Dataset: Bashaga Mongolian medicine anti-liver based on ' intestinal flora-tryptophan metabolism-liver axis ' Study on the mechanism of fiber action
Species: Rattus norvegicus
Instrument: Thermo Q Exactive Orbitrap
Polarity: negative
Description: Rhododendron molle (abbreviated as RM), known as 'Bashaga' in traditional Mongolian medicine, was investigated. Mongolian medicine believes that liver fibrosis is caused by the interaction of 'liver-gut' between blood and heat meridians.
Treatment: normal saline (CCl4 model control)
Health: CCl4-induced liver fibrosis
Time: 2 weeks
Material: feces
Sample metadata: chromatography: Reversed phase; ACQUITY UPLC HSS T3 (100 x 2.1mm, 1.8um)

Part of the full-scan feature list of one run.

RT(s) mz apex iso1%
444 119.9063 2.4e4 -
444 113.0231 2.4e4 -
444 192.9320 2.3e4 -
444 174.9326 1.4e4 -
446 309.2071 3.4e5 -
446 537.2891 1.9e5 32
446 471.3115 1.8e5 33
446 510.2915 9.4e4 -
446 477.3584 9.2e4 -
446 507.3325 8.8e4 30
446 505.3172 4.2e4 -
446 138.9057 3.2e4 -
446 280.8686 2.9e4 -
446 197.9096 2.9e4 -
446 593.3143 2.7e4 -
446 453.7865 2.2e4 -
446 552.7238 2.2e4 -
446 157.9302 2.0e4 -
446 207.1019 2.0e4 -
446 130.9425 2.0e4 -
446 195.9967 1.7e4 -
446 276.8677 9.9e3 -
448 473.3274 1.1e5 -
448 621.4369 9.8e4 48
448 580.3276 7.9e4 -
448 246.8950 5.1e4 -
448 208.9357 4.5e4 -
448 159.8591 3.8e4 -
448 517.3149 3.8e4 -
448 465.3217 3.1e4 -
448 218.9229 2.6e4 -
448 172.8669 2.5e4 -
448 306.8156 2.4e4 -
448 147.9167 1.2e4 -
450 566.3459 3.4e5 34
450 481.3535 1.3e5 -
450 660.5128 4.8e4 -
450 321.8720 3.1e4 -
450 389.9213 1.9e4 -
453 395.1526 1.2e5 -
453 429.2970 8.0e4 -
453 313.2384 7.5e4 -
453 611.3787 5.7e4 -
453 189.9308 3.4e4 -
453 185.9254 2.8e4 -
453 287.7982 2.7e4 -
453 529.3017 2.6e4 -
453 381.9598 2.3e4 -
453 224.9204 2.3e4 -
453 326.8465 2.2e4 -
453 233.9301 2.0e4 -
453 479.3743 2.0e4 -
453 211.9461 1.9e4 -
455 561.3275 2.3e5 26
455 163.9278 2.2e5 -
455 483.3114 1.5e5 -
455 578.2188 1.3e5 30
455 433.3323 1.0e5 -
455 581.3322 7.0e4 -
455 323.2228 5.7e4 -
455 191.9279 4.8e4 -
455 523.3636 4.8e4 -
455 563.2708 4.6e4 -
455 241.9114 3.4e4 -
455 463.3070 2.4e4 -
457 153.8989 1.2e5 -
457 343.2488 1.1e5 -
457 546.2816 7.5e4 -
457 601.2471 6.2e4 -
457 277.1444 3.6e4 -
457 525.2882 2.6e4 -
457 188.8573 2.0e4 -
457 344.8646 2.0e4 -
457 134.8956 1.8e4 -
459 576.3330 1.0e5 -
459 536.2080 8.7e4 -
459 495.3149 7.5e4 41
459 725.3957 5.5e4 -
459 564.3325 5.3e4 -
459 222.9130 5.2e4 -
459 627.4080 4.7e4 -
459 170.8699 3.7e4 -
459 417.3009 3.2e4 -
459 489.3218 2.9e4 -
459 443.3163 2.6e4 -
461 523.3121 2.1e5 27
461 405.3007 1.7e5 -
461 455.2417 6.4e4 -
461 461.3276 5.9e4 -
461 477.3220 5.1e4 -
461 218.8679 3.3e4 -
461 355.8494 3.0e4 -
461 279.8611 2.8e4 -
461 637.4316 2.7e4 -
461 232.9313 2.7e4 -
461 142.8748 1.9e4 -
463 243.1963 1.3e5 -
463 503.3377 7.7e4 -
463 595.2892 7.7e4 -
463 337.8609 6.2e4 -
